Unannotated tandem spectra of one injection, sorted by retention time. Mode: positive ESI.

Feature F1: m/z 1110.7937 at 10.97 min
[ion at 134.9964, 9; ion at 158.9594, 15; ion at 226.9490, 100; ion at 227.9567, 8; ion at 270.9803, 14; ion at 294.9288, 14; ion at 336.9277, 9; ion at 355.0478, 10; ion at 359.0329, 13; ion at 362.8757, 18; ion at 362.9257, 56; ion at 430.8228, 10; ion at 430.9146, 80; ion at 431.0950, 6; ion at 431.9262, 8; ion at 498.7712, 10; ion at 498.8969, 54; ion at 499.9058, 10; ion at 566.8881, 39; ion at 634.7996, 16; ion at 634.8802, 32; ion at 635.8720, 7; ion at 702.8110, 6; ion at 702.8641, 21; ion at 704.8680, 8; ion at 770.8127, 10; ion at 770.8486, 11; ion at 838.8151, 9]

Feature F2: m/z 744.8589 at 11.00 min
[ion at 120.9735, 4; ion at 135.0030, 14; ion at 158.0199, 3; ion at 158.9652, 14; ion at 200.9539, 100; ion at 202.9955, 3; ion at 218.9353, 4; ion at 226.9502, 30; ion at 243.9238, 4; ion at 254.9851, 4; ion at 268.9685, 3; ion at 269.9947, 8; ion at 270.9063, 5; ion at 270.9363, 6; ion at 270.9767, 23; ion at 271.9830, 3; ion at 294.9413, 3; ion at 317.0223, 5; ion at 336.9278, 25; ion at 336.9682, 5; ion at 337.0136, 3; ion at 338.9776, 5; ion at 362.9152, 6; ion at 404.8851, 5; ion at 404.9199, 15; ion at 472.8950, 4; ion at 474.9389, 6]

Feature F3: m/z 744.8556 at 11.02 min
[ion at 135.0019, 18; ion at 135.0312, 3; ion at 158.9618, 9; ion at 200.9008, 5; ion at 200.9532, 100; ion at 202.9898, 4; ion at 225.0285, 4; ion at 226.9547, 47; ion at 265.9641, 7; ion at 268.9585, 8; ion at 269.9982, 4; ion at 270.9280, 4; ion at 270.9774, 33; ion at 336.9244, 27; ion at 336.9936, 4; ion at 338.9637, 4; ion at 406.9374, 6; ion at 447.9200, 4; ion at 474.9531, 5; ion at 612.8322, 4]

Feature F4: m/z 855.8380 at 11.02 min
[ion at 135.0012, 5; ion at 158.9669, 14; ion at 176.0683, 5; ion at 200.9522, 5; ion at 216.9207, 5; ion at 218.9159, 6; ion at 226.9533, 100; ion at 227.9564, 6; ion at 243.9440, 16; ion at 244.9843, 5; ion at 270.9776, 11; ion at 294.8897, 8; ion at 311.0154, 6; ion at 312.0417, 11; ion at 313.9907, 5; ion at 336.9131, 8; ion at 362.9248, 26; ion at 378.9101, 10; ion at 379.9128, 12; ion at 390.9352, 5; ion at 404.9079, 4; ion at 406.9273, 5; ion at 430.8730, 4; ion at 447.8757, 8; ion at 488.8629, 4; ion at 518.9930, 4; ion at 540.8660, 5; ion at 566.8863, 4]

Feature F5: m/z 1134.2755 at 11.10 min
[ion at 168.0598, 5; ion at 216.9292, 5; ion at 221.0890, 5; ion at 226.9506, 34; ion at 239.0962, 23; ion at 240.0975, 7; ion at 241.0955, 6; ion at 261.9446, 5; ion at 294.9399, 9; ion at 298.9730, 5; ion at 299.0589, 14; ion at 300.0653, 5; ion at 301.0591, 9; ion at 341.0083, 5; ion at 355.0569, 7; ion at 356.0771, 6; ion at 361.0244, 11; ion at 362.9209, 11; ion at 369.0823, 6; ion at 415.0367, 6; ion at 420.8743, 7; ion at 429.0682, 7; ion at 430.0891, 5; ion at 430.8747, 5; ion at 430.9121, 6; ion at 431.0889, 7; ion at 566.8963, 6; ion at 1134.2772, 100]

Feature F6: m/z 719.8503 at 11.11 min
[ion at 117.0686, 5; ion at 135.0107, 8; ion at 158.9629, 45; ion at 175.0221, 5; ion at 176.0621, 10; ion at 200.9044, 7; ion at 200.9570, 13; ion at 226.9508, 100; ion at 243.9428, 21; ion at 244.0536, 7; ion at 244.9777, 9; ion at 270.9730, 9; ion at 294.9260, 7; ion at 311.0143, 10; ion at 312.0356, 6; ion at 379.9221, 8; ion at 403.2231, 5; ion at 447.9111, 5]

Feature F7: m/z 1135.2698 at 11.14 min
[ion at 158.9626, 8; ion at 167.0502, 4; ion at 181.0201, 4; ion at 226.9532, 32; ion at 239.0740, 4; ion at 240.0827, 4; ion at 241.0903, 8; ion at 270.9760, 5; ion at 294.8872, 4; ion at 294.9402, 5; ion at 295.1072, 4; ion at 297.0780, 8; ion at 297.9610, 5; ion at 300.0530, 6; ion at 336.9371, 4; ion at 356.0623, 6; ion at 357.0675, 8; ion at 360.0199, 4; ion at 362.9267, 6; ion at 404.8985, 5; ion at 430.0875, 7; ion at 430.9091, 8; ion at 473.9182, 4; ion at 498.8967, 10; ion at 1133.0120, 7; ion at 1133.1340, 15; ion at 1133.2778, 100; ion at 1135.2731, 86]

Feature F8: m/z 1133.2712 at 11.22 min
[ion at 158.9610, 11; ion at 167.0626, 11; ion at 225.0410, 16; ion at 226.9532, 36; ion at 239.0907, 23; ion at 240.0924, 10; ion at 241.0956, 8; ion at 270.9525, 7; ion at 270.9806, 13; ion at 295.1034, 11; ion at 298.9847, 6; ion at 299.0598, 15; ion at 300.0485, 14; ion at 355.0725, 21; ion at 356.0600, 7; ion at 357.0293, 9; ion at 357.0868, 7; ion at 359.0284, 12; ion at 361.0161, 11; ion at 362.9013, 9; ion at 362.9267, 20; ion at 375.0764, 6; ion at 415.0211, 8; ion at 429.0869, 11; ion at 430.0385, 6; ion at 430.8705, 6; ion at 447.9048, 6; ion at 1133.2726, 100]

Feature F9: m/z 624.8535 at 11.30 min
[ion at 135.0068, 5; ion at 149.0472, 4; ion at 158.9635, 13; ion at 200.9527, 8; ion at 216.9169, 12; ion at 226.9563, 21; ion at 238.9183, 4; ion at 248.9648, 3; ion at 274.9235, 4; ion at 283.0190, 3; ion at 311.2707, 5; ion at 340.3749, 5; ion at 351.9337, 4; ion at 352.9524, 6; ion at 393.9531, 4; ion at 413.9939, 3; ion at 415.9808, 4; ion at 455.9171, 4; ion at 455.9814, 4; ion at 455.9979, 6; ion at 476.9805, 4; ion at 477.9998, 14; ion at 540.0103, 15; ion at 558.0261, 5; ion at 621.5121, 4; ion at 621.8952, 6; ion at 622.0357, 100; ion at 623.0402, 15]

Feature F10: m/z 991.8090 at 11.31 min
[ion at 157.9815, 6; ion at 158.9637, 12; ion at 200.9574, 10; ion at 226.9517, 100; ion at 227.9569, 6; ion at 243.9485, 15; ion at 256.9658, 5; ion at 270.9598, 6; ion at 294.9348, 11; ion at 311.9312, 7; ion at 312.0426, 11; ion at 362.9284, 13; ion at 363.9193, 7; ion at 376.8974, 5; ion at 379.9173, 7; ion at 430.8753, 12; ion at 430.9111, 13; ion at 446.9156, 5; ion at 447.8706, 9; ion at 447.9027, 10; ion at 448.9227, 8; ion at 472.8907, 5; ion at 515.8910, 9; ion at 515.9891, 10; ion at 583.8903, 9; ion at 586.9072, 5; ion at 634.8845, 6; ion at 783.6950, 5]

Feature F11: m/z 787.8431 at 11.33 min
[ion at 158.9614, 23; ion at 175.0338, 11; ion at 176.0648, 9; ion at 200.9562, 7; ion at 226.9507, 100; ion at 227.8841, 5; ion at 243.9412, 38; ion at 270.9702, 8; ion at 308.9560, 7; ion at 308.9869, 7; ion at 311.0188, 8; ion at 311.9944, 6; ion at 312.0349, 10; ion at 313.0436, 11; ion at 314.0237, 8; ion at 324.0197, 6; ion at 362.9341, 22; ion at 430.8891, 7; ion at 430.9248, 9; ion at 447.9030, 15; ion at 494.4996, 6; ion at 608.7465, 6; ion at 660.6083, 6]

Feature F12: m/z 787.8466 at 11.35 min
[ion at 107.9697, 11; ion at 134.9987, 6; ion at 148.9550, 5; ion at 158.9671, 19; ion at 176.0723, 11; ion at 179.0107, 6; ion at 200.9489, 11; ion at 226.8870, 9; ion at 226.9495, 100; ion at 243.9441, 34; ion at 244.9785, 6; ion at 260.9389, 6; ion at 294.9452, 12; ion at 298.0357, 8; ion at 309.9888, 6; ion at 311.9216, 6; ion at 312.0491, 16; ion at 362.9385, 18; ion at 379.9056, 6; ion at 448.9455, 10; ion at 498.9039, 8]

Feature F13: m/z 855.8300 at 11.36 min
[ion at 135.0004, 7; ion at 158.9643, 13; ion at 176.0696, 5; ion at 200.9521, 12; ion at 226.9524, 100; ion at 227.9482, 9; ion at 228.9487, 7; ion at 243.9402, 23; ion at 269.9817, 9; ion at 270.9760, 9; ion at 294.9373, 10; ion at 311.9304, 8; ion at 312.0386, 9; ion at 315.0078, 5; ion at 323.3199, 6; ion at 336.9225, 7; ion at 362.9119, 13; ion at 377.0331, 6; ion at 379.8902, 5; ion at 379.9164, 11; ion at 430.9061, 6; ion at 447.8705, 7; ion at 447.9139, 10; ion at 463.8403, 6; ion at 498.9046, 6; ion at 500.8741, 5; ion at 515.8811, 9]

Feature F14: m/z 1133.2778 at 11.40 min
[ion at 158.9673, 17; ion at 175.0442, 12; ion at 225.0460, 26; ion at 226.9509, 91; ion at 227.9573, 9; ion at 228.9338, 9; ion at 239.0966, 36; ion at 240.0865, 12; ion at 299.0547, 26; ion at 300.0544, 11; ion at 344.9724, 8; ion at 355.0723, 26; ion at 356.0663, 31; ion at 357.0750, 19; ion at 361.0182, 8; ion at 362.9290, 28; ion at 380.9596, 11; ion at 406.9487, 12; ion at 429.0607, 17; ion at 429.0963, 18; ion at 430.0887, 17; ion at 430.8892, 16; ion at 430.9161, 41; ion at 431.0826, 8; ion at 498.9134, 8; ion at 558.9053, 8; ion at 702.7985, 8; ion at 1133.2618, 100]

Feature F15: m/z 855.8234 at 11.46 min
[ion at 158.9653, 6; ion at 200.9549, 5; ion at 226.9022, 10; ion at 226.9529, 100; ion at 243.0976, 4; ion at 243.9360, 14; ion at 244.9609, 7; ion at 270.9770, 5; ion at 294.9221, 5; ion at 308.9546, 4; ion at 310.9915, 5; ion at 311.9106, 5; ion at 312.0364, 7; ion at 336.8999, 4; ion at 362.8400, 4; ion at 362.9120, 10; ion at 378.9163, 5; ion at 379.9174, 5; ion at 404.9252, 5; ion at 430.9128, 7; ion at 444.0053, 4; ion at 447.9006, 8; ion at 498.9106, 7]

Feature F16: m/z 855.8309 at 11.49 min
[ion at 158.9657, 16; ion at 174.9711, 5; ion at 175.0358, 8; ion at 176.0674, 7; ion at 200.9537, 14; ion at 216.9200, 6; ion at 226.9525, 100; ion at 243.9439, 8; ion at 270.9772, 6; ion at 294.9283, 10; ion at 308.8924, 5; ion at 310.9847, 5; ion at 312.0337, 5; ion at 314.8293, 5; ion at 362.9303, 19; ion at 430.9172, 15; ion at 447.8843, 6; ion at 448.0078, 5; ion at 463.2094, 4; ion at 465.2235, 6; ion at 498.9121, 5]

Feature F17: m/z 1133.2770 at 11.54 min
[ion at 158.9630, 25; ion at 226.9520, 100; ion at 239.1009, 41; ion at 240.0931, 27; ion at 241.0948, 23; ion at 270.9753, 25; ion at 294.9374, 19; ion at 299.0692, 28; ion at 300.0400, 21; ion at 301.0509, 14; ion at 311.0084, 18; ion at 355.0594, 28; ion at 356.0705, 18; ion at 357.0345, 23; ion at 359.0180, 42; ion at 362.9237, 22; ion at 429.0678, 15; ion at 430.0222, 12; ion at 430.0825, 21; ion at 430.9229, 21; ion at 431.0793, 16; ion at 448.9289, 13; ion at 456.9233, 18; ion at 463.2023, 14; ion at 472.9015, 14; ion at 498.8783, 22; ion at 515.9092, 12; ion at 608.8583, 13]

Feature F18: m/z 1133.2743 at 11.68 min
[ion at 135.0081, 22; ion at 158.9040, 11; ion at 158.9631, 12; ion at 167.0597, 16; ion at 200.9555, 11; ion at 226.9124, 18; ion at 226.9530, 66; ion at 227.9451, 10; ion at 239.0959, 37; ion at 294.9388, 14; ion at 299.0599, 19; ion at 300.0439, 13; ion at 300.0663, 12; ion at 311.0077, 16; ion at 336.9177, 11; ion at 355.0796, 17; ion at 356.0763, 14; ion at 357.0562, 17; ion at 359.0213, 21; ion at 360.0270, 11; ion at 361.0223, 17; ion at 362.9289, 34; ion at 373.0799, 12; ion at 429.0879, 26; ion at 430.0963, 10; ion at 430.9008, 22; ion at 431.0940, 13; ion at 1133.2771, 100]

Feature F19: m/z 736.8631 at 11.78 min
[ion at 158.9657, 15; ion at 200.9528, 5; ion at 226.9523, 100; ion at 227.9602, 12; ion at 228.9712, 5; ion at 243.9227, 5; ion at 243.9463, 5; ion at 270.9838, 8; ion at 294.9045, 6; ion at 294.9427, 11; ion at 326.9409, 4; ion at 328.1048, 5; ion at 354.9552, 5; ion at 362.8918, 12; ion at 362.9233, 24; ion at 430.8824, 5; ion at 430.9211, 15; ion at 468.1644, 5; ion at 498.9008, 8; ion at 534.8475, 5; ion at 566.8879, 6; ion at 626.2305, 4]

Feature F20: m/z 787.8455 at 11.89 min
[ion at 134.0281, 6; ion at 135.0009, 9; ion at 158.9666, 26; ion at 175.0368, 8; ion at 176.0580, 6; ion at 184.0776, 8; ion at 200.9565, 16; ion at 226.9519, 100; ion at 243.9396, 26; ion at 244.9826, 7; ion at 270.9705, 11; ion at 275.0511, 5; ion at 310.9250, 5; ion at 311.0090, 6; ion at 336.8551, 5; ion at 362.9236, 16; ion at 379.8948, 5; ion at 430.9167, 9; ion at 445.7785, 5; ion at 447.9028, 11]

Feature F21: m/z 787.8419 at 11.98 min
[ion at 107.9680, 4; ion at 158.9652, 24; ion at 166.9976, 4; ion at 175.0151, 4; ion at 176.0129, 5; ion at 184.0684, 9; ion at 185.0814, 4; ion at 200.9399, 5; ion at 226.8800, 4; ion at 226.9508, 100; ion at 243.9419, 17; ion at 270.9865, 5; ion at 281.0037, 6; ion at 294.9461, 9; ion at 310.9903, 5; ion at 311.0129, 8; ion at 311.9287, 5; ion at 312.0453, 5; ion at 315.0058, 6; ion at 336.9254, 5; ion at 362.9080, 9; ion at 363.9289, 4; ion at 379.8949, 10; ion at 379.9313, 5; ion at 430.9010, 6; ion at 447.9079, 5; ion at 517.0544, 4]

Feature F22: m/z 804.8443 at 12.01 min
[ion at 136.0486, 5; ion at 158.9687, 14; ion at 226.9505, 100; ion at 227.9434, 9; ion at 243.9446, 4; ion at 270.9695, 4; ion at 294.9451, 12; ion at 311.0035, 6; ion at 362.8716, 6; ion at 362.9194, 38; ion at 363.9310, 11; ion at 424.1433, 6; ion at 430.9102, 21; ion at 463.2012, 8; ion at 465.0183, 4; ion at 498.9082, 8; ion at 601.8907, 4; ion at 702.8116, 6; ion at 702.8696, 4]

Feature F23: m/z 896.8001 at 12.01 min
[ion at 135.0074, 6; ion at 158.9681, 21; ion at 159.9579, 4; ion at 200.9339, 9; ion at 200.9520, 11; ion at 216.9209, 7; ion at 218.9208, 9; ion at 226.9063, 8; ion at 226.9524, 100; ion at 270.9721, 7; ion at 270.9935, 8; ion at 280.9998, 5; ion at 284.9436, 5; ion at 284.9903, 5; ion at 336.9283, 8; ion at 352.9015, 6; ion at 356.1255, 5; ion at 362.8825, 7; ion at 362.9325, 16; ion at 404.9115, 5; ion at 406.9603, 6; ion at 415.2904, 5; ion at 420.8954, 7; ion at 422.8668, 6; ion at 430.9009, 4; ion at 488.8593, 5; ion at 498.8824, 5]

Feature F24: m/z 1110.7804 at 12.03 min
[ion at 134.0189, 4; ion at 158.9623, 28; ion at 226.9510, 69; ion at 266.9498, 4; ion at 270.9706, 9; ion at 294.9362, 10; ion at 362.9133, 39; ion at 420.8760, 5; ion at 430.7993, 5; ion at 430.9116, 100; ion at 431.8994, 6; ion at 431.9276, 9; ion at 432.8423, 3; ion at 447.9089, 4; ion at 474.9348, 3; ion at 498.8933, 36; ion at 566.8923, 24; ion at 568.9485, 4; ion at 634.7647, 4; ion at 634.8831, 13; ion at 635.8820, 4; ion at 702.8622, 13; ion at 703.8382, 4; ion at 770.7704, 5; ion at 770.8615, 12; ion at 838.8403, 5; ion at 991.8187, 3; ion at 1042.8518, 4]

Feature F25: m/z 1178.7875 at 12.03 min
[ion at 158.9634, 28; ion at 226.8817, 7; ion at 226.9522, 100; ion at 227.9545, 11; ion at 294.9297, 7; ion at 298.0176, 6; ion at 300.9956, 6; ion at 362.7846, 6; ion at 362.9237, 55; ion at 363.9228, 10; ion at 372.9496, 6; ion at 430.9099, 85; ion at 431.9205, 7; ion at 432.9251, 6; ion at 465.1999, 5; ion at 498.7638, 9; ion at 498.8963, 46; ion at 499.8704, 7; ion at 500.9041, 6; ion at 532.9900, 7; ion at 566.8802, 37; ion at 627.9518, 5; ion at 634.8695, 25; ion at 635.8729, 12; ion at 702.8428, 22; ion at 704.8779, 6; ion at 838.8401, 8; ion at 1014.7172, 5]

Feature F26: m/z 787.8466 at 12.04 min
[ion at 107.9683, 5; ion at 135.0083, 6; ion at 158.9595, 30; ion at 174.9522, 5; ion at 175.9593, 5; ion at 184.0785, 11; ion at 226.9512, 100; ion at 227.9517, 10; ion at 228.9627, 6; ion at 243.9447, 25; ion at 244.9775, 5; ion at 270.9598, 5; ion at 270.9766, 7; ion at 276.9508, 8; ion at 294.9107, 11; ion at 294.9452, 5; ion at 309.9938, 7; ion at 311.9150, 12; ion at 312.0369, 9; ion at 314.9945, 5; ion at 336.9282, 8; ion at 362.9127, 7; ion at 379.9078, 5; ion at 420.8688, 6; ion at 430.9227, 8; ion at 447.8940, 7; ion at 451.0391, 5; ion at 496.0029, 5]

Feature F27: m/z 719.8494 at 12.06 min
[ion at 107.9682, 7; ion at 148.9983, 4; ion at 158.9650, 42; ion at 175.0358, 5; ion at 176.0640, 13; ion at 226.9526, 100; ion at 227.9559, 4; ion at 243.9410, 31; ion at 244.9603, 4; ion at 270.9765, 5; ion at 308.9540, 4; ion at 310.9954, 5; ion at 312.0419, 5; ion at 315.0084, 7; ion at 342.8644, 4; ion at 379.9061, 6; ion at 430.9091, 4; ion at 463.4648, 4]

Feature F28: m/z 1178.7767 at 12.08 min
[ion at 158.9648, 17; ion at 200.9513, 5; ion at 216.9298, 8; ion at 226.8778, 5; ion at 226.9506, 100; ion at 270.9785, 12; ion at 294.8965, 6; ion at 294.9432, 16; ion at 301.2176, 5; ion at 353.9198, 5; ion at 362.8679, 7; ion at 362.9185, 62; ion at 372.8943, 5; ion at 430.8523, 18; ion at 430.9189, 60; ion at 498.9002, 34; ion at 501.9794, 5; ion at 551.8904, 5; ion at 566.8847, 37; ion at 567.8816, 9; ion at 572.4931, 5; ion at 634.8729, 30; ion at 635.8886, 6; ion at 702.8428, 18; ion at 702.8774, 23; ion at 770.8618, 15; ion at 838.8489, 5; ion at 906.7690, 11]

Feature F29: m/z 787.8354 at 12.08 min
[ion at 158.9665, 16; ion at 162.0415, 3; ion at 175.0286, 4; ion at 184.0716, 7; ion at 200.9510, 16; ion at 226.9523, 100; ion at 240.9522, 4; ion at 243.8998, 4; ion at 243.9365, 19; ion at 244.0022, 5; ion at 270.9720, 5; ion at 280.8638, 4; ion at 294.9370, 9; ion at 310.9247, 7; ion at 312.0388, 5; ion at 315.0029, 7; ion at 336.9237, 5; ion at 362.9111, 12; ion at 378.9064, 5; ion at 379.9081, 8; ion at 430.9177, 6; ion at 446.8547, 5; ion at 447.8555, 5; ion at 447.9170, 10; ion at 463.9885, 4; ion at 472.9016, 6; ion at 515.8790, 5; ion at 623.5242, 4]

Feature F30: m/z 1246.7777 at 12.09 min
[ion at 158.9708, 7; ion at 200.9521, 7; ion at 216.9320, 9; ion at 226.9524, 100; ion at 270.9731, 6; ion at 294.9404, 12; ion at 315.2451, 5; ion at 362.9233, 42; ion at 430.9101, 44; ion at 472.7815, 5; ion at 498.9019, 28; ion at 499.8943, 5; ion at 566.8945, 26; ion at 567.8746, 5; ion at 572.8675, 5; ion at 627.9872, 5; ion at 634.8492, 7; ion at 634.8918, 17; ion at 702.8523, 20; ion at 703.8239, 7; ion at 723.2307, 5; ion at 770.8412, 21; ion at 777.8105, 6; ion at 817.7891, 5; ion at 838.8087, 12; ion at 904.2272, 6; ion at 906.7978, 6; ion at 974.8260, 6]

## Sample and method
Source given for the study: animalia
Acquired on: maXis
Preparation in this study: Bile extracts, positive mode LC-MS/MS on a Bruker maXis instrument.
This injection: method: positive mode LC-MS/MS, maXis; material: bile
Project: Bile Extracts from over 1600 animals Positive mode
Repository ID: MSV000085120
